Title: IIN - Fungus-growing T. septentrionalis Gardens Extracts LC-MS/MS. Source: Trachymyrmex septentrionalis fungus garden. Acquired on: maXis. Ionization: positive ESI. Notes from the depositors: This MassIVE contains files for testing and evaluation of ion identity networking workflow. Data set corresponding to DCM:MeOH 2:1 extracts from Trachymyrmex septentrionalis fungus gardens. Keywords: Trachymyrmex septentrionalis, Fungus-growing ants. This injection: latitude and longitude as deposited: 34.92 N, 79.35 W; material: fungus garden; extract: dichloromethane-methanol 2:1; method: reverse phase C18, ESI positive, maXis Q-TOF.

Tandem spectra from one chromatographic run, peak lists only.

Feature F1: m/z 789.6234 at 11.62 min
mass/charge: 101.0688, 122.0941, 212.0664, 228.1190, 381.2072, 437.2287, 453.3763, 506.2587, 720.4429, 721.4497, 725.5313, 726.5583, 786.7903, 789.6185
Int.: 56, 50, 48, 34, 45, 39, 121, 49, 49, 47, 51, 33, 42, 999

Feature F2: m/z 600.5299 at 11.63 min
mass/charge: 115.0842, 179.0833, 322.3171, 333.2963, 336.3111, 341.3062, 351.3086, 355.1183, 401.3398, 422.2199, 558.0163, 597.4167, 598.5631, 600.5274
Int.: 120, 114, 72, 63, 63, 75, 78, 64, 59, 96, 67, 61, 64, 999

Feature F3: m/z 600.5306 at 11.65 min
mass/charge: 117.9740, 224.1459, 279.2017, 282.2705, 287.1249, 296.2212, 304.2832, 352.2828, 487.4774, 495.2471, 523.5300, 585.5599, 598.5479, 600.5330
Int.: 104, 76, 86, 79, 49, 87, 65, 78, 58, 42, 35, 38, 102, 999

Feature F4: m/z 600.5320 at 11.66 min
mass/charge: 106.0522, 143.9577, 151.1465, 164.1416, 165.0687, 176.9936, 230.1993, 322.2964, 351.3268, 351.3614, 412.3683, 557.0154, 598.6377, 600.5298
Int.: 202, 126, 135, 166, 111, 129, 129, 187, 86, 90, 108, 114, 143, 999

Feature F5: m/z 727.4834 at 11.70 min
mass/charge: 164.0084, 196.0600, 197.0591, 238.1126, 250.1058, 305.1573, 306.1716, 386.2350, 399.2475, 725.1586, 725.4952, 725.5997, 725.6754, 727.4811
Int.: 131, 96, 70, 109, 145, 108, 109, 171, 87, 134, 117, 85, 77, 999

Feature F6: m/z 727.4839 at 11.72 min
mass/charge: 120.9615, 137.0664, 178.0489, 196.0611, 206.0792, 262.1018, 306.1751, 386.2382, 387.2403, 455.2950, 522.3535, 585.4799, 685.4261, 727.4819
Int.: 61, 67, 69, 109, 70, 96, 61, 106, 75, 69, 77, 108, 76, 999

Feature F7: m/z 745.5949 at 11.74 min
mass/charge: 118.9524, 167.0615, 185.0685, 195.0445, 308.2989, 380.3133, 411.3416, 413.3476, 422.3385, 425.3757, 439.3622, 603.5323, 743.4648, 745.5995
Int.: 77, 77, 109, 86, 74, 84, 96, 565, 70, 105, 320, 208, 74, 999

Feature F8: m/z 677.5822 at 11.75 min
mass/charge: 115.0858, 137.0671, 349.2885, 367.2910, 368.2779, 377.3119, 385.3033, 395.3265, 399.3206, 403.3180, 413.3262, 535.4605, 674.5494, 675.5513
Int.: 999, 265, 202, 218, 218, 407, 604, 225, 152, 243, 150, 176, 188, 627

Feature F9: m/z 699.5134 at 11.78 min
mass/charge: 115.0860, 120.9632, 137.0666, 164.0120, 350.2823, 366.2994, 382.3123, 400.2905, 535.4724, 631.5251, 632.5394, 655.4399, 696.5887, 697.5723
Int.: 369, 120, 149, 141, 112, 81, 96, 95, 136, 999, 203, 78, 217, 145

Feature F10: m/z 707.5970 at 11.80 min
mass/charge: 115.0897, 120.9647, 137.0662, 375.2938, 411.3177, 429.3286, 430.3337, 450.2131, 589.5173, 611.5056, 704.5804, 705.4425, 705.5674, 707.5909
Int.: 609, 399, 336, 299, 584, 835, 379, 375, 295, 315, 470, 859, 461, 999

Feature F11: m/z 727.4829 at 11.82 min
mass/charge: 117.9584, 119.0840, 120.9633, 164.0011, 230.0818, 250.1045, 318.1659, 657.5503, 658.5538, 724.4813, 724.8397, 725.1909, 725.5364, 727.4852
Int.: 38, 44, 83, 51, 47, 110, 41, 174, 61, 38, 42, 84, 82, 999

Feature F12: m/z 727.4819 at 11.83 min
mass/charge: 164.0066, 195.0000, 196.0595, 386.2280, 513.3232, 657.5405, 658.5476, 659.5523, 711.5564, 724.8255, 725.1606, 725.4930, 725.5411, 727.4818
Int.: 44, 21, 30, 25, 23, 49, 30, 25, 17, 43, 27, 32, 80, 999

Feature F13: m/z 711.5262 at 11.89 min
mass/charge: 97.0976, 115.0817, 137.0691, 375.2983, 376.3016, 413.2760, 429.2660, 589.5119, 611.4868, 612.5032, 708.6006, 709.5339, 709.5927, 711.5311
Int.: 102, 105, 93, 143, 114, 91, 337, 195, 144, 105, 116, 219, 158, 999

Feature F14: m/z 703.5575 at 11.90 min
mass/charge: 95.0880, 137.0654, 166.0189, 261.2584, 371.0361, 449.2069, 453.2152, 562.4823, 579.3647, 589.4780, 685.5689, 686.5267, 700.5577, 701.5735
Int.: 236, 999, 219, 245, 200, 634, 443, 303, 290, 791, 211, 440, 320, 464

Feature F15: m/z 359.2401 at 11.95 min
mass/charge: 115.9605, 147.1171, 213.0377, 255.1970, 303.1038, 359.2446
Int.: 49, 153, 181, 136, 151, 999

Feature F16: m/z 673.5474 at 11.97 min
mass/charge: 115.0853, 116.0868, 137.0676, 138.0743, 140.1132, 369.2848, 373.3026, 377.3171, 391.2968, 395.3434, 559.4700, 670.5782, 671.5892, 673.5435
Int.: 578, 117, 999, 143, 112, 119, 157, 156, 189, 111, 334, 260, 108, 858

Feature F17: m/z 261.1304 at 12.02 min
mass/charge: 162.1101, 173.1126, 186.0593, 191.1384, 228.8939, 230.9074, 261.1280
Int.: 86, 106, 99, 92, 104, 148, 999

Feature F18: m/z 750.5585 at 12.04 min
mass/charge: 158.0904, 337.3222, 411.3237, 413.3501, 425.3449, 439.3657, 453.2200, 579.3622, 580.3546, 705.5082, 706.4970, 707.5023, 748.5247, 748.6280
Int.: 313, 229, 424, 999, 306, 349, 511, 348, 431, 875, 728, 249, 319, 295

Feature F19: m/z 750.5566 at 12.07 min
mass/charge: 411.3297, 413.3484, 414.3535, 425.3490, 439.3528, 453.2162, 579.3491, 580.3537, 705.4981, 706.4998, 707.4998, 707.5383, 748.5378, 748.6623
Int.: 242, 455, 232, 130, 132, 164, 184, 161, 999, 284, 196, 171, 265, 109

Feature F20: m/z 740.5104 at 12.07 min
mass/charge: 113.0963, 120.9650, 144.9783, 164.0066, 194.9958, 198.9695, 235.0950, 264.1223, 300.2502, 455.2677, 475.2350, 577.5345, 578.5324, 599.5052
Int.: 291, 291, 387, 999, 587, 810, 387, 464, 309, 300, 479, 365, 566, 532

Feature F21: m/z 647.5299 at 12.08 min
mass/charge: 115.0856, 137.0680, 138.0721, 333.2863, 351.3055, 352.2856, 369.3125, 370.2966, 387.3322, 391.2840, 397.3447, 533.4613, 629.5250, 647.5308
Int.: 999, 461, 204, 491, 499, 256, 492, 164, 191, 207, 313, 168, 162, 443

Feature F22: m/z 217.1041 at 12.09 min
mass/charge: 101.9875, 116.0470, 125.0855, 173.1053, 186.0834, 201.1136, 215.1172, 217.1034
Int.: 48, 128, 87, 125, 97, 112, 79, 999

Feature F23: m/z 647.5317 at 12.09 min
mass/charge: 104.0686, 115.0842, 133.0956, 137.0655, 333.2933, 351.3008, 352.2756, 362.3328, 369.3074, 387.3242, 391.2906, 534.4630, 629.5143, 647.5323
Int.: 95, 999, 187, 247, 90, 348, 205, 91, 407, 198, 185, 134, 90, 589

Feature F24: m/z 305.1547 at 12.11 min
mass/charge: 117.9614, 172.9481, 247.2421, 259.1572, 303.2282, 305.1577
Int.: 89, 59, 70, 54, 30, 999

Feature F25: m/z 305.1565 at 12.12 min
mass/charge: 136.9716, 214.1279, 244.1183, 305.1581
Int.: 122, 44, 52, 999

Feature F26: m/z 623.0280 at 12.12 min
mass/charge: 115.0843, 159.0753, 236.2408, 237.2221, 333.2901, 351.3002, 352.2880, 369.3114, 370.3145, 371.3353, 387.3179, 477.9926, 540.0047, 623.0201
Int.: 968, 162, 82, 216, 304, 999, 332, 750, 171, 130, 279, 83, 229, 236

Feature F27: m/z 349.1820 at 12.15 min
mass/charge: 264.1455, 347.2136, 349.1839
Int.: 34, 72, 999

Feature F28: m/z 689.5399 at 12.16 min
mass/charge: 115.0829, 137.0674, 195.0035, 359.3074, 375.2956, 411.3148, 575.4609, 576.4672, 577.4771, 670.5516, 671.5394, 672.5092, 687.5657, 689.5440
Int.: 106, 679, 55, 44, 53, 112, 182, 59, 52, 45, 99, 106, 350, 999

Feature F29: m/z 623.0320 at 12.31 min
mass/charge: 115.0864, 116.0681, 351.2986, 352.2845, 369.3075, 371.3254, 393.9744, 413.9796, 415.9598, 475.9971, 477.9868, 540.0057, 558.0147, 623.0320
Int.: 482, 151, 226, 295, 268, 113, 213, 93, 133, 146, 331, 890, 212, 999

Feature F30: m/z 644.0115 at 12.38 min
mass/charge: 115.0845, 116.0657, 174.0728, 239.2362, 321.2920, 339.3027, 349.2745, 369.3049, 371.3135, 385.3065, 386.3064, 641.5336, 642.4952, 644.0071
Int.: 999, 188, 309, 271, 248, 175, 348, 183, 204, 360, 241, 312, 176, 241

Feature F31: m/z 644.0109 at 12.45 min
mass/charge: 115.0853, 116.0727, 141.0438, 206.9124, 229.9427, 312.2373, 322.2680, 350.2728, 386.3097, 398.3658, 509.9972, 624.5315, 641.5335, 644.0081
Int.: 412, 297, 143, 140, 171, 182, 166, 251, 245, 140, 154, 155, 240, 999

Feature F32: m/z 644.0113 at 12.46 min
mass/charge: 115.0879, 226.2372, 318.7904, 367.2901, 378.1685, 385.3073, 433.7934, 455.7137, 460.8066, 496.8518, 505.2856, 619.1885, 634.6133, 644.0121
Int.: 483, 91, 117, 110, 134, 177, 99, 120, 106, 128, 109, 124, 97, 999

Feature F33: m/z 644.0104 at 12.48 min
mass/charge: 109.1079, 115.0845, 116.9704, 117.0491, 174.0751, 178.9657, 236.2131, 257.8203, 302.8647, 386.3071, 497.7532, 531.7886, 628.7372, 644.0090
Int.: 139, 302, 130, 135, 170, 132, 140, 132, 127, 177, 126, 123, 126, 999

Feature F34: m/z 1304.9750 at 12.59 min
mass/charge: 622.0405, 683.9481, 685.9549, 701.9658, 702.9625, 703.9691, 705.9970, 711.9567, 712.0311, 712.9443, 713.9706, 721.9620, 851.8974, 1304.9718
Int.: 161, 132, 75, 999, 104, 267, 77, 570, 75, 124, 233, 88, 124, 352

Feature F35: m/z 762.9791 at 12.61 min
mass/charge: 188.9197, 397.7871, 540.0079, 602.0297, 675.9501, 677.9671, 678.9679, 693.9836, 695.9647, 696.9751, 705.9843, 721.9518, 722.9746, 739.9633
Int.: 106, 115, 321, 319, 124, 752, 139, 111, 458, 107, 149, 999, 187, 380

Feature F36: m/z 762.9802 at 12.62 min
mass/charge: 519.9966, 538.0304, 540.0039, 564.0206, 602.0276, 675.9578, 677.9584, 678.9636, 693.9605, 695.9755, 721.9436, 722.8702, 722.9636, 739.9704
Int.: 154, 141, 273, 141, 259, 162, 999, 171, 133, 534, 699, 138, 170, 261

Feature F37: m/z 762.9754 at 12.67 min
mass/charge: 233.1663, 540.0034, 561.1196, 602.0296, 622.0220, 624.0374, 677.9634, 678.9624, 693.9633, 695.9759, 697.1011, 705.9720, 721.9617, 739.9728
Int.: 123, 161, 114, 270, 138, 112, 999, 170, 133, 618, 111, 198, 671, 348

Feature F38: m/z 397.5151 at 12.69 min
mass/charge: 115.9581, 133.9688, 247.9321, 276.9646, 277.9685, 287.9691, 295.9790, 298.9721, 308.9719, 316.9852, 327.9897, 329.9568, 348.9836, 356.9976
Int.: 999, 893, 157, 146, 338, 201, 268, 198, 216, 496, 166, 144, 146, 149

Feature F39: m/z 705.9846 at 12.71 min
mass/charge: 265.2492, 323.8803, 349.1129, 387.3649, 407.9475, 425.6989, 547.7928, 563.5231, 566.8939, 602.0477, 622.0296, 644.0117, 700.5704, 705.9854
Int.: 110, 127, 134, 151, 223, 123, 115, 165, 162, 167, 113, 999, 151, 258

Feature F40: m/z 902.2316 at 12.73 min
mass/charge: 202.9002, 266.9025, 281.2137, 282.2105, 406.3260, 522.8796, 532.7319, 622.0327, 644.0153, 662.3466, 691.3583, 705.9820, 711.9589, 739.9872
Int.: 154, 175, 599, 164, 171, 148, 150, 445, 999, 150, 164, 201, 145, 201

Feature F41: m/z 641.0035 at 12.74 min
mass/charge: 256.0974, 302.7771, 313.0991, 452.9023, 513.8805, 525.1011, 540.0132, 553.0657, 579.0638, 582.0406, 583.0142, 602.0155, 602.2094, 603.0194
Int.: 170, 212, 160, 212, 228, 154, 162, 175, 191, 160, 228, 999, 183, 408

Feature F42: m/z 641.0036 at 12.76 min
mass/charge: 320.8321, 352.9425, 358.2227, 457.0838, 501.9857, 539.9954, 540.0419, 540.7453, 542.1315, 573.0797, 602.0231, 604.0402, 619.9791, 622.0302
Int.: 269, 195, 179, 176, 269, 247, 193, 244, 179, 280, 999, 209, 233, 323

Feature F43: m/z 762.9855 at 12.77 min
mass/charge: 236.8664, 248.9709, 540.0142, 602.0073, 675.9749, 677.9550, 678.7875, 695.9796, 705.9905, 719.9600, 721.9319, 722.9520, 738.6322, 739.9514
Int.: 206, 148, 359, 269, 139, 999, 184, 808, 180, 263, 687, 332, 146, 249

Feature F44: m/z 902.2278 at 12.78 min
mass/charge: 281.2083, 284.1977, 622.0378, 644.0104, 655.2690, 678.9531, 711.9260, 722.9091, 739.9494, 747.2817, 757.9281, 816.1544, 823.9776, 849.9085
Int.: 272, 108, 387, 999, 110, 126, 110, 145, 111, 117, 121, 110, 103, 121

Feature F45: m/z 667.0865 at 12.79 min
mass/charge: 540.0027, 558.0259, 602.0292, 622.0305, 623.0336
Int.: 105, 24, 22, 999, 126

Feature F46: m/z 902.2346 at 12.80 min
mass/charge: 224.0877, 281.2045, 282.2058, 478.6964, 531.5143, 622.0202, 633.6465, 644.0143, 705.9791, 706.9811, 721.9257, 724.0096, 761.4667, 893.9006
Int.: 152, 561, 156, 125, 112, 260, 130, 999, 141, 150, 195, 127, 133, 106

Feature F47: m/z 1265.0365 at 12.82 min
mass/charge: 173.9383, 331.9204, 622.0349, 623.0599, 644.0140, 645.0141, 725.6973, 739.9608, 742.0649, 816.2309, 853.3562, 875.5887, 891.6533, 895.9631
Int.: 107, 71, 193, 66, 999, 333, 69, 79, 72, 77, 65, 96, 68, 68

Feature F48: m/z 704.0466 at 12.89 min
mass/charge: 411.8896, 440.1189, 454.9302, 510.5120, 521.1315, 553.8259, 568.6615, 583.9280, 602.0290, 644.0063, 645.0131, 646.0150, 694.9674, 696.9620
Int.: 108, 97, 100, 99, 141, 123, 123, 144, 282, 999, 282, 150, 117, 109

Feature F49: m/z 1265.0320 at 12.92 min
mass/charge: 328.8912, 380.9453, 573.7825, 586.0426, 596.6631, 620.6786, 622.0510, 624.6052, 644.0148, 645.0137, 723.3143, 857.8721, 973.2057, 1022.7891
Int.: 87, 89, 79, 80, 78, 110, 297, 93, 999, 189, 93, 95, 77, 87

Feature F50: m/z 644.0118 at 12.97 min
mass/charge: 194.9482, 233.0127, 253.9913, 298.8156, 299.0023, 367.1698, 376.7018, 408.0228, 455.9836, 459.9956, 518.0117, 602.0332, 622.8447, 639.9708
Int.: 351, 342, 355, 306, 280, 364, 328, 297, 284, 328, 386, 999, 382, 435

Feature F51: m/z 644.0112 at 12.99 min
mass/charge: 345.9766, 384.8008, 453.9357, 470.1791, 478.0219, 496.8767, 541.9923, 559.0200, 561.7350, 582.0190, 601.9070, 602.0132, 604.0476, 644.0101
Int.: 137, 139, 103, 137, 124, 98, 113, 143, 120, 233, 113, 905, 122, 999

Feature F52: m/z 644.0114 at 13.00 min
mass/charge: 312.8130, 339.9019, 354.8202, 373.9711, 484.1701, 540.0115, 573.9127, 580.8602, 585.0732, 602.0240, 603.0167, 618.9269, 639.9424, 644.0104
Int.: 114, 95, 144, 156, 101, 122, 103, 127, 93, 829, 89, 92, 90, 999

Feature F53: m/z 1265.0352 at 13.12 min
mass/charge: 140.0634, 458.8680, 471.7567, 585.6642, 593.9074, 622.0278, 644.0107, 644.3959, 645.0167, 813.7109, 917.6115, 1044.3849, 1088.1112, 1205.5797
Int.: 62, 81, 67, 95, 71, 79, 999, 70, 327, 128, 80, 145, 97, 77

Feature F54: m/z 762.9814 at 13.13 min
mass/charge: 373.0063, 602.0278, 617.9531, 622.0129, 675.9662, 677.2767, 677.9619, 678.9638, 695.9827, 696.9800, 721.9518, 721.9927, 722.9437, 739.9568
Int.: 145, 573, 183, 159, 145, 172, 999, 231, 632, 178, 532, 195, 200, 403

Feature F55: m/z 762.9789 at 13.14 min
mass/charge: 477.9810, 540.0114, 602.0272, 622.0367, 661.8026, 677.9615, 678.9641, 693.9627, 695.9703, 696.9745, 701.9326, 705.9960, 721.9600, 739.9605
Int.: 103, 337, 344, 133, 103, 999, 243, 200, 534, 146, 103, 162, 517, 241

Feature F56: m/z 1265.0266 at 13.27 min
mass/charge: 168.0873, 369.0676, 454.7852, 515.0934, 520.5613, 561.2029, 585.9859, 622.0437, 623.0374, 644.0074, 644.7305, 645.0103, 699.8583, 863.1902
Int.: 108, 104, 142, 156, 153, 104, 124, 114, 96, 999, 130, 447, 112, 135

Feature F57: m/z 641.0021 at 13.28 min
mass/charge: 275.1214, 328.9950, 350.2280, 395.7687, 411.2141, 420.9092, 435.9618, 467.7013, 533.7300, 548.4222, 602.0173, 603.0029, 604.0278, 640.9968
Int.: 90, 159, 131, 122, 194, 112, 114, 163, 82, 124, 999, 340, 100, 188

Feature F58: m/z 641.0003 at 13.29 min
mass/charge: 167.9983, 228.9357, 330.9856, 385.9720, 387.2318, 391.9771, 412.9634, 415.0400, 455.9847, 459.9773, 536.5561, 602.0186, 602.1254, 602.1514
Int.: 166, 138, 184, 121, 115, 187, 130, 149, 126, 117, 112, 999, 194, 311

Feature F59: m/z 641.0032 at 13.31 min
mass/charge: 141.9776, 350.9637, 457.7258, 477.9792, 499.1622, 499.9747, 512.7227, 517.9976, 546.8893, 558.0299, 602.0206, 603.0187, 617.9972, 630.9941
Int.: 207, 378, 200, 150, 154, 120, 150, 134, 150, 175, 999, 412, 175, 232

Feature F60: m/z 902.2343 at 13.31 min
mass/charge: 276.9579, 281.2064, 440.8986, 447.7617, 528.4261, 598.8985, 602.0188, 622.0369, 644.0120, 645.0231, 645.8311, 655.0458, 706.2861, 732.9324
Int.: 91, 437, 163, 114, 157, 130, 128, 189, 999, 147, 100, 119, 133, 96

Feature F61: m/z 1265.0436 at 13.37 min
mass/charge: 389.3471, 519.1893, 559.8271, 614.0661, 622.0284, 632.0247, 632.5721, 635.1353, 643.9186, 644.0059, 645.0130, 645.3103, 750.8775, 1117.6879
Int.: 64, 81, 60, 53, 178, 77, 67, 90, 148, 999, 191, 73, 71, 54

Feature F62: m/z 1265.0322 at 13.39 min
mass/charge: 216.9075, 259.9581, 598.4427, 607.0103, 622.0327, 644.0115, 645.0129, 646.0071, 685.0696, 747.2531, 759.3446, 901.6332, 1026.4523, 1203.3392
Int.: 86, 172, 116, 109, 196, 999, 476, 101, 124, 122, 174, 122, 100, 97

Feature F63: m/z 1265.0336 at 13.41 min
mass/charge: 158.9647, 488.7722, 510.7318, 582.7024, 618.3610, 622.0725, 642.6821, 644.0153, 645.0146, 646.0168, 838.2576, 938.5081, 973.0583, 1189.0013
Int.: 115, 127, 91, 93, 136, 123, 93, 999, 553, 76, 151, 112, 79, 91

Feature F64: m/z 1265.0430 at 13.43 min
mass/charge: 251.1742, 411.7731, 526.4589, 550.5491, 615.3725, 622.0295, 622.0549, 643.9412, 644.0096, 644.9211, 645.0202, 828.0886, 843.5569, 865.9363
Int.: 86, 84, 78, 61, 73, 101, 128, 84, 999, 69, 137, 65, 83, 65

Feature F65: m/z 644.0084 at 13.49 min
mass/charge: 227.9909, 228.9797, 351.9649, 373.9597, 395.9724, 492.7534, 582.0268, 600.1759, 602.0231, 603.0182, 619.9673, 639.8627, 641.5129, 644.0116
Int.: 76, 56, 49, 42, 67, 47, 88, 62, 273, 125, 117, 54, 73, 999

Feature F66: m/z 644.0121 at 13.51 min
mass/charge: 188.8990, 331.1508, 364.2778, 541.9987, 544.7420, 582.0021, 601.9297, 602.0186, 602.1127, 603.0335, 618.9653, 639.9515, 640.2871, 644.0043
Int.: 65, 60, 52, 46, 78, 82, 79, 337, 68, 125, 65, 73, 82, 999

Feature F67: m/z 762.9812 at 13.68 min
mass/charge: 125.9892, 175.0382, 455.9870, 540.0048, 582.0267, 602.0154, 622.0269, 677.9700, 695.9763, 696.9740, 705.9984, 721.9565, 722.9987, 739.9534
Int.: 205, 163, 256, 712, 173, 763, 268, 999, 828, 218, 220, 736, 171, 578

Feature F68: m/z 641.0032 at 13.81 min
mass/charge: 255.0228, 310.9910, 364.1936, 375.0261, 440.9963, 457.1125, 483.1898, 518.0016, 539.9821, 602.0245, 602.9879, 603.0341, 605.2935, 621.9846
Int.: 63, 87, 70, 65, 79, 95, 70, 73, 94, 999, 67, 101, 64, 86

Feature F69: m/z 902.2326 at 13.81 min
mass/charge: 281.2077, 282.2141, 530.8203, 598.4957, 602.0287, 612.4476, 622.0167, 622.0411, 643.9149, 644.0129, 644.9614, 645.0233, 682.6309, 695.9378
Int.: 406, 59, 70, 94, 73, 80, 125, 102, 48, 999, 70, 60, 52, 111

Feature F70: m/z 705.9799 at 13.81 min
mass/charge: 366.9854, 385.9432, 491.8687, 523.8624, 556.7180, 602.0303, 602.9175, 603.0342, 643.0638, 644.0054, 645.0278, 657.9814, 686.9789, 705.9803
Int.: 166, 159, 139, 147, 140, 824, 140, 139, 135, 999, 124, 139, 144, 877

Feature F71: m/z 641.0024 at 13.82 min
mass/charge: 311.9493, 389.2351, 393.9763, 405.7745, 501.9654, 582.0118, 601.9234, 602.0165, 603.0096, 604.0164, 619.9745, 630.9943, 637.9557, 641.0003
Int.: 137, 135, 116, 180, 107, 249, 116, 999, 204, 127, 117, 106, 134, 338

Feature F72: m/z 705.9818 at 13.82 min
mass/charge: 166.8810, 374.0269, 418.0335, 428.8852, 513.9354, 515.9849, 517.7270, 582.0062, 602.0745, 620.5168, 622.0305, 644.0120, 645.0275, 705.9848
Int.: 81, 135, 104, 83, 112, 104, 88, 127, 102, 132, 134, 999, 132, 833

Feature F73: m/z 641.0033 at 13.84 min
mass/charge: 301.7226, 320.9243, 341.2310, 407.0467, 479.9810, 489.8723, 518.0100, 541.0222, 569.6115, 577.9419, 582.0342, 602.0241, 603.0216, 605.0255
Int.: 79, 61, 66, 67, 106, 75, 186, 56, 59, 70, 194, 999, 102, 61

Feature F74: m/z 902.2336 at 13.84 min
mass/charge: 279.1112, 281.2076, 282.2263, 483.7315, 486.7401, 509.5419, 539.9971, 600.0003, 616.8245, 621.9595, 644.0177, 645.0133, 695.9833, 713.9456
Int.: 96, 551, 112, 117, 81, 97, 133, 146, 84, 81, 999, 167, 130, 106

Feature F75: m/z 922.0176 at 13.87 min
mass/charge: 286.9743, 301.1418, 303.1513, 377.3549, 488.9953, 501.1259, 529.7956, 541.9141, 555.3809, 555.9352, 621.0507, 622.0139, 697.9359, 790.0032
Int.: 445, 649, 598, 598, 408, 423, 656, 999, 612, 445, 401, 357, 430, 729

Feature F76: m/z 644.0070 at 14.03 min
mass/charge: 241.1460, 248.9757, 309.9515, 455.9948, 517.9982, 521.0049, 541.0006, 562.0068, 563.0452, 599.9597, 602.0199, 603.0178, 639.9740, 644.0084
Int.: 86, 85, 85, 176, 132, 89, 95, 92, 80, 100, 719, 140, 257, 999
